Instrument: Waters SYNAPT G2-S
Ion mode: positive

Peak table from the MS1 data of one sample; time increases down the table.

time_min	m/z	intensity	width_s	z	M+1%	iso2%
7.44	269.131	2.7e2	21	-	-	-
7.44	383.560	2.6e2	20	-	-	-
7.53	771.121	4.8e2	8	-	-	-
7.53	904.644	4.1e2	19	-	-	-
7.53	1007.157	3.8e2	7	-	-	-
7.56	907.648	5.1e2	14	2	94	-
7.56	918.133	3.8e2	13	-	-	-
7.56	948.103	5.6e2	4	1	46	-
7.56	927.127	4.2e2	13	-	-	-
7.56	918.144	3.5e2	10	-	-	-
7.56	908.140	3.4e2	5	-	-	-
7.56	929.137	3.2e2	8	-	-	-
7.57	474.557	3.1e2	8	-	-	-
7.57	740.462	3.0e2	5	-	-	-
7.57	171.149	2.3e2	8	-	-	-
7.57	932.132	4.3e2	5	-	-	-
7.57	849.199	3.9e2	3	-	-	-
7.57	82.998	3.4e2	7	-	-	-
7.57	888.666	3.2e2	12	-	-	-
7.57	915.635	3.0e2	18	-	-	-
7.57	342.093	2.8e2	12	-	-	-
7.57	1000.824	3.0e2	8	-	-	-
7.57	948.114	3.0e2	5	-	-	-
7.57	561.212	2.6e2	6	-	-	-
7.57	183.113	2.3e2	14	-	-	-
7.58	933.147	2.7e2	5	-	-	-
7.58	784.495	2.7e2	3	-	-	-
7.62	384.236	2.5e2	5	-	-	-
7.63	194.117	4.3e2	6	-	-	-
7.63	258.139	3.2e2	2	-	-	-
7.63	607.215	2.3e2	3	-	-	-
7.63	361.200	2.3e2	3	-	-	-
7.63	454.572	2.2e2	5	2	83	-
7.64	896.161	3.1e2	1	-	-	-
7.64	928.125	2.7e2	4	1	78	-
7.64	140.003	5.4e2	13	-	-	-
7.64	395.556	2.3e2	1	-	-	-
7.65	386.063	3.0e2	3	-	-	-
7.65	509.008	4.2e2	4	-	-	-
7.66	927.138	3.0e2	2	-	-	-
7.66	445.085	3.6e2	2	-	-	-
7.66	466.575	2.5e2	4	-	-	-
7.67	890.166	4.7e2	1	-	-	-
7.67	932.139	3.8e2	8	-	-	-
7.67	456.082	3.0e2	6	-	-	-
7.67	256.964	3.7e2	10	-	-	-
7.67	911.155	3.6e2	7	-	-	-
7.68	904.129	2.9e2	5	-	-	-
7.68	365.107	2.5e2	10	-	-	-
7.68	905.152	2.3e2	4	-	-	-
7.71	208.168	5.5e2	4	-	-	-
7.71	689.165	4.3e2	5	-	-	-
7.73	180.176	3.2e2	2	-	-	-
7.73	889.189	2.7e2	5	-	-	-
7.74	124.026	3.6e2	7	-	-	-
7.74	150.113	3.5e2	7	-	-	-
7.74	412.592	5.6e2	3	-	-	-
7.77	345.083	4.2e2	7	-	-	-
7.77	889.170	3.1e2	5	-	-	-
7.77	444.597	3.0e2	6	-	-	-
7.77	183.114	2.8e2	9	-	-	-
7.78	575.088	2.5e2	2	-	-	-
7.78	880.206	3.5e2	1	-	-	-
7.78	904.140	3.2e2	1	-	-	-
7.79	889.183	4.4e2	1	-	-	-
7.79	471.545	2.4e2	1	-	-	-
7.79	149.024	2.4e2	3	-	-	-
7.79	236.168	2.7e2	6	-	-	-
7.80	256.966	4.7e2	4	-	-	-
7.80	926.126	2.3e2	5	-	-	-
7.80	960.600	2.3e2	1	-	-	-
7.80	111.092	3.4e2	5	-	-	-
7.81	429.037	4.3e2	2	-	-	-
7.81	128.953	3.2e2	2	-	-	-
7.81	170.129	2.8e2	10	-	-	-
7.81	461.150	4.8e2	3	-	-	-
7.81	453.578	2.9e2	1	-	-	-
7.81	385.567	4.9e2	3	-	-	-
7.81	888.161	3.4e2	3	-	-	-
7.82	537.141	4.1e2	2	-	-	-
7.83	880.216	2.4e2	3	-	-	-
7.83	491.641	2.5e2	5	-	-	-
7.84	348.070	3.9e2	9	-	-	-
7.84	869.187	2.8e2	2	-	-	-
7.84	100.113	3.3e2	7	-	-	-
7.85	71.085	3.1e2	2	-	-	-
7.85	344.579	4.6e2	4	-	-	-
7.86	99.082	5.0e2	2	-	-	-
7.86	434.608	4.0e2	4	-	-	-
7.86	256.965	3.3e2	2	-	-	-
7.87	493.627	5.0e2	3	-	-	-
7.87	501.614	4.6e2	2	-	-	-
7.87	606.076	3.9e2	6	-	-	-
7.87	227.212	2.5e2	6	-	-	-
7.88	124.025	5.4e2	2	-	-	-
7.93	308.230	4.0e2	9	-	-	-
7.93	252.196	3.6e2	7	-	-	-
7.93	236.167	2.6e2	5	-	-	-
7.94	986.244	2.3e2	4	-	-	-
7.94	868.190	3.7e2	3	-	-	-
7.94	435.103	2.4e2	6	-	-	-
7.94	194.118	5.7e2	3	-	-	-
7.95	769.124	2.3e2	3	-	-	-
7.95	504.237	5.4e2	4	-	-	-
7.95	526.221	3.4e2	4	-	-	-
7.96	183.114	3.7e2	4	-	-	-
7.96	124.023	3.4e2	2	-	-	-
7.96	82.998	3.8e2	7	-	-	-
7.97	210.187	5.3e2	4	-	-	-
7.97	394.306	4.1e2	3	-	-	-
7.97	688.154	4.6e2	2	-	-	-
7.97	256.964	3.2e2	4	-	-	-
7.98	171.149	2.3e2	3	-	-	-
7.99	483.645	3.4e2	2	-	-	-
7.99	344.577	3.0e2	3	-	-	-
8.00	452.578	4.2e2	3	-	-	-
8.00	868.197	4.4e2	3	-	-	-
8.02	483.640	4.5e2	5	-	-	-
8.02	287.233	2.4e2	5	-	-	-
8.03	651.169	2.9e2	2	-	-	-
8.03	170.130	2.7e2	3	-	-	-
8.04	786.234	4.6e2	4	1	34	-
8.04	236.168	3.8e2	3	-	-	-
8.04	483.256	3.2e2	2	-	-	-
8.04	325.188	3.6e2	6	-	-	-
8.05	269.223	5.0e2	3	-	-	-
8.05	256.966	3.8e2	10	-	-	-
8.05	399.216	3.0e2	3	-	-	-
8.08	111.092	2.6e2	3	-	-	-
8.12	341.094	3.1e2	4	-	-	-
8.13	517.111	4.2e2	5	-	-	-
8.13	194.118	4.9e2	2	-	-	-
8.17	183.114	3.4e2	3	-	-	-
8.17	508.004	2.4e2	5	-	-	-
8.17	481.151	3.9e2	2	-	-	-
8.17	399.219	3.5e2	3	-	-	-
8.19	385.066	3.4e2	8	-	-	-
8.20	367.208	3.8e2	3	-	-	-
8.21	626.322	4.0e2	4	-	-	-
8.21	360.205	5.5e2	3	-	-	-
8.22	867.200	4.0e2	11	-	-	-
8.23	495.121	3.6e2	2	-	-	-
8.23	481.161	4.9e2	7	-	-	-
8.23	459.174	4.5e2	8	-	-	-
8.23	199.181	3.7e2	3	-	-	-
8.24	483.139	3.8e2	4	-	-	-
8.25	256.966	2.8e2	4	-	-	-
8.26	434.102	4.8e2	4	-	-	-
8.29	480.160	5.2e2	11	-	-	-
8.29	124.025	3.5e2	3	-	-	-
8.33	261.127	4.0e2	9	-	-	-
8.37	194.119	4.0e2	2	-	-	-
8.37	497.219	5.5e2	6	-	-	-
8.38	264.063	4.6e2	6	-	-	-
8.38	360.202	4.3e2	5	-	-	-
8.38	943.270	4.3e2	4	-	-	-
8.41	501.140	5.6e2	5	-	-	-
8.44	495.125	3.6e2	6	-	-	-
8.45	912.258	4.5e2	3	-	-	-
8.48	399.217	4.7e2	5	-	-	-
8.49	124.025	5.5e2	11	-	-	-
8.50	477.121	4.0e2	2	-	-	-
8.52	433.602	5.7e2	2	-	-	-
8.53	183.194	4.4e2	4	-	-	-
8.53	210.186	4.4e2	5	-	-	-
8.53	140.002	5.7e2	9	-	-	-
8.55	477.120	4.4e2	2	-	-	-
8.56	440.169	3.9e2	4	-	-	-
8.62	462.150	4.4e2	3	-	-	-
8.66	124.025	3.7e2	4	-	-	-
8.67	768.122	3.8e2	1	-	-	-
8.70	477.119	3.1e2	1	-	-	-
8.70	431.277	4.9e2	2	-	-	-
8.73	124.025	3.1e2	2	-	-	-
8.73	768.120	3.8e2	2	-	-	-
8.78	124.025	3.6e2	1	-	-	-
8.82	236.167	4.7e2	5	-	-	-
8.82	866.193	5.4e2	2	-	-	-
8.83	399.218	4.6e2	3	-	-	-
8.84	428.036	4.6e2	2	-	-	-
8.85	461.634	4.2e2	2	-	-	-
8.86	866.197	5.5e2	2	-	-	-
8.97	399.216	3.8e2	2	-	-	-
8.97	315.265	5.3e2	4	-	-	-
8.98	428.037	4.7e2	4	-	-	-
9.00	385.237	5.1e2	7	-	-	-
9.00	353.219	4.3e2	4	-	-	-
9.03	384.564	4.8e2	2	-	-	-
9.09	399.218	3.5e2	1	-	-	-
9.10	1078.867	5.0e2	2	-	-	-
9.11	384.564	4.4e2	2	-	-	-
9.12	400.196	4.6e2	5	-	-	-
9.17	428.036	5.4e2	12	-	-	-
9.18	140.002	5.2e2	3	-	-	-
9.23	768.122	5.5e2	9	-	-	-
9.24	384.564	5.6e2	3	-	-	-
9.25	428.037	4.2e2	4	-	-	-
9.26	399.218	5.4e2	1	-	-	-
9.29	124.024	3.8e2	4	-	-	-
9.37	383.221	4.5e2	2	-	-	-
9.38	600.215	3.2e2	2	-	-	-
9.38	337.246	5.2e2	17	-	-	-
9.38	359.199	3.4e2	3	-	-	-
9.39	1075.521	4.5e2	3	-	-	-
9.54	383.223	4.7e2	9	-	-	-
9.55	399.218	3.7e2	7	-	-	-
9.57	599.213	4.1e2	5	-	-	-
9.59	476.150	4.2e2	3	-	-	-
9.60	433.602	2.9e2	2	-	-	-
9.60	140.002	4.7e2	14	-	-	-
9.61	951.297	2.6e2	2	-	-	-
9.63	490.165	3.6e2	4	-	-	-
9.64	399.217	3.3e2	2	-	-	-
9.65	124.025	3.6e2	7	-	-	-
9.69	346.279	5.4e2	5	-	-	-
9.71	128.955	2.7e2	3	-	-	-
9.71	327.234	2.6e2	3	-	-	-
9.72	343.231	2.4e2	2	-	-	-
9.73	383.223	4.8e2	8	-	-	-
9.74	194.118	4.3e2	18	-	-	-
9.74	943.016	3.8e2	2	-	-	-
9.74	136.063	3.1e2	2	-	-	-
9.76	111.092	3.5e2	2	-	-	-
9.77	950.298	3.9e2	4	-	-	-
9.77	187.145	3.2e2	7	-	-	-
9.78	866.203	3.7e2	4	-	-	-
9.78	978.331	4.1e2	5	-	-	-
9.78	346.277	2.9e2	3	-	-	-
9.79	385.238	4.8e2	14	-	-	-
9.82	490.166	3.1e2	4	-	-	-
9.82	517.695	3.0e2	5	-	-	-
9.83	489.668	4.8e2	5	-	-	-
9.83	136.062	2.5e2	3	-	-	-
9.84	128.954	2.7e2	17	-	-	-
9.85	124.025	2.9e2	13	-	-	-
9.86	979.314	2.6e2	2	-	-	-
9.87	171.149	3.0e2	5	-	-	-
9.88	307.273	4.2e2	9	-	-	-
9.88	170.129	3.1e2	5	-	-	-
9.88	82.998	2.6e2	4	-	-	-
9.88	262.215	2.3e2	3	-	-	-
9.91	111.093	4.3e2	8	-	-	-
9.92	490.166	4.5e2	7	-	-	-
9.92	708.564	2.9e2	2	-	-	-
9.92	866.191	2.7e2	3	-	-	-
9.93	367.257	3.7e2	8	-	-	-
9.93	475.646	4.9e2	5	-	-	-
9.93	329.250	2.5e2	3	-	-	-
9.93	768.131	5.6e2	7	-	-	-
9.93	979.321	3.9e2	7	-	-	-
9.93	187.144	2.6e2	5	-	-	-
9.94	367.282	3.3e2	3	-	-	-
9.94	242.237	3.3e2	3	-	-	-
9.95	769.124	2.7e2	5	-	-	-
9.95	517.693	4.1e2	3	-	-	-
9.96	345.302	2.6e2	3	-	-	-
9.97	150.113	2.5e2	4	-	-	-
10.00	950.296	3.6e2	2	-	-	-
10.00	950.279	3.0e2	2	-	-	-
10.00	323.267	2.5e2	3	-	-	-
10.00	187.144	3.5e2	2	-	-	-
10.00	170.129	2.4e2	4	-	-	-
10.01	327.234	2.6e2	1	-	-	-
10.01	367.287	4.8e2	5	-	-	-
10.01	383.224	3.2e2	5	-	-	-
10.02	345.271	3.9e2	1	-	-	-
10.03	866.199	3.5e2	7	-	-	-
10.04	950.279	2.8e2	1	-	-	-
10.04	329.251	2.3e2	4	-	-	-
10.04	194.118	4.4e2	5	-	-	-
10.05	279.231	3.6e2	7	-	-	-
10.06	950.290	2.9e2	3	-	-	-
10.07	226.217	3.6e2	3	-	-	-
10.07	385.237	3.2e2	7	-	-	-
10.07	490.661	3.1e2	4	-	-	-
10.08	242.238	3.5e2	3	-	-	-
10.08	518.196	2.5e2	2	-	-	-
10.08	433.601	2.4e2	2	-	-	-
10.09	369.259	3.3e2	1	-	-	-
10.09	124.025	3.2e2	7	-	-	-
10.10	866.195	2.4e2	1	-	-	-
10.10	194.119	3.6e2	7	-	-	-
10.10	1022.289	3.1e2	2	-	-	-
10.11	194.116	4.3e2	5	-	-	-
10.11	301.074	2.4e2	6	-	-	-
10.11	343.232	2.3e2	2	-	-	-
10.11	367.284	2.8e2	11	-	-	-
10.11	272.259	3.4e2	7	-	-	-
10.12	517.693	2.9e2	6	-	-	-
10.18	159.059	3.7e2	8	-	-	-
10.19	509.640	3.1e2	4	-	-	-
10.19	150.113	2.7e2	5	-	-	-
10.20	341.093	3.4e2	12	-	-	-
10.20	500.653	5.3e2	5	2	55	-
10.20	187.145	3.2e2	6	-	-	-
10.20	1016.269	3.1e2	12	-	-	-
10.20	573.270	2.8e2	8	-	-	-
10.20	511.643	2.6e2	2	-	-	-
10.21	261.128	4.0e2	8	-	-	-
10.21	573.278	3.3e2	4	-	-	-
10.21	284.331	2.6e2	10	-	-	-
10.22	981.328	4.0e2	4	-	-	-
10.22	1044.260	3.4e2	8	1	51	-
10.22	551.291	2.7e2	7	-	-	-
10.23	183.195	3.7e2	2	-	-	-
10.23	171.150	2.9e2	9	-	-	-
10.23	370.258	2.8e2	2	-	-	-
10.24	369.248	4.6e2	2	-	-	-
10.24	866.196	2.5e2	15	-	-	-
10.24	472.329	2.4e2	2	-	-	-
10.24	1001.309	4.6e2	2	-	-	-
10.24	981.314	4.0e2	5	-	-	-
10.24	256.965	2.8e2	1	-	-	-
10.25	279.233	3.2e2	3	-	-	-
10.25	429.039	3.9e2	18	-	-	-
10.25	170.129	3.1e2	4	-	-	-
10.26	307.269	3.1e2	1	-	-	-
10.26	707.564	4.6e2	9	-	-	-
10.26	790.106	2.3e2	4	-	-	-
10.26	140.003	4.1e2	13	-	-	-
10.26	369.260	4.0e2	2	-	-	-
10.26	261.125	3.8e2	8	-	-	-
10.26	1044.274	2.4e2	2	-	-	-
10.27	242.239	3.1e2	3	-	-	-
10.27	1002.305	2.7e2	5	-	-	-
10.27	383.221	2.4e2	2	-	-	-
10.27	343.232	2.4e2	4	-	-	-
10.27	329.253	4.2e2	3	-	-	-
10.27	367.285	4.0e2	2	-	-	-
10.27	981.326	3.5e2	7	-	-	-
10.27	124.025	3.2e2	4	-	-	-
10.28	301.076	2.4e2	4	-	-	-
10.28	769.133	5.1e2	2	-	-	-
10.28	343.227	2.7e2	2	-	-	-
10.29	385.562	4.0e2	2	-	-	-
10.29	509.135	2.5e2	2	-	-	-
10.29	271.274	2.3e2	6	-	-	-
10.30	183.195	3.1e2	11	-	-	-
10.31	517.697	4.8e2	7	-	-	-
10.31	1001.298	2.9e2	5	-	-	-
10.32	769.122	4.9e2	12	1	29	-
10.32	385.236	2.7e2	10	-	-	-
10.34	345.273	2.5e2	4	-	-	-
10.38	503.176	3.6e2	3	2	79	-
10.38	272.259	2.5e2	1	-	-	-
10.39	301.075	3.5e2	2	-	-	-
10.39	500.654	3.4e2	2	-	-	-
10.39	242.238	3.0e2	1	-	-	-
10.39	343.232	2.4e2	6	-	-	-
10.40	187.145	3.8e2	2	-	-	-
10.40	383.247	3.1e2	2	-	-	-
10.40	616.465	2.2e2	3	-	-	-
10.41	231.252	3.2e2	4	-	-	-
10.41	124.024	2.5e2	1	-	-	-
10.41	770.120	3.0e2	4	-	-	-
10.42	508.633	4.3e2	3	-	-	-
10.42	111.092	4.1e2	3	-	-	-
10.42	329.246	2.9e2	1	-	-	-
10.42	170.129	2.9e2	6	-	-	-
10.42	1022.279	2.7e2	8	-	-	-
10.42	124.025	2.4e2	4	-	-	-
10.43	261.127	3.2e2	4	-	-	-
10.43	573.274	2.9e2	3	-	-	-
10.44	1005.342	3.0e2	1	-	-	-
10.44	124.088	3.0e2	2	-	-	-
10.44	341.094	2.8e2	2	-	-	-
10.45	981.327	2.6e2	6	-	-	-
10.45	500.651	2.3e2	6	2	80	-
10.45	194.123	2.2e2	2	-	-	-
10.46	383.256	3.1e2	2	-	-	-
10.46	1000.313	4.0e2	3	-	-	-
10.46	279.232	3.5e2	11	-	-	-
10.46	385.565	2.7e2	3	-	-	-
10.47	1004.322	2.8e2	5	-	-	-
10.47	1034.382	2.8e2	5	-	-	-
10.51	327.234	2.8e2	5	-	-	-
10.51	171.149	2.8e2	3	-	-	-
10.51	369.255	3.9e2	4	-	-	-
10.52	344.300	4.9e2	1	-	-	-
10.52	194.118	4.5e2	6	-	-	-
10.52	329.250	4.9e2	6	-	-	-
10.52	385.561	2.6e2	4	-	-	-
10.52	161.060	2.7e2	7	-	-	-
10.53	187.143	2.3e2	2	-	-	-
10.53	1004.341	4.2e2	6	-	-	-
10.53	471.319	2.6e2	2	-	-	-
10.54	369.246	2.9e2	2	-	-	-
10.54	507.999	2.6e2	5	-	-	-
10.55	491.165	3.4e2	2	-	-	-
10.55	385.238	3.2e2	12	-	-	-
10.55	139.123	2.5e2	3	-	-	-
10.55	980.306	3.5e2	2	-	-	-
10.55	503.682	2.3e2	1	-	-	-
10.56	981.328	2.3e2	2	-	-	-
10.56	171.149	3.3e2	5	-	-	-
10.56	159.059	2.6e2	2	-	-	-
10.58	471.327	2.8e2	22	-	-	-
10.58	301.078	2.3e2	4	-	-	-
10.60	1000.301	4.6e2	5	-	-	-
10.60	373.306	4.1e2	4	-	-	-
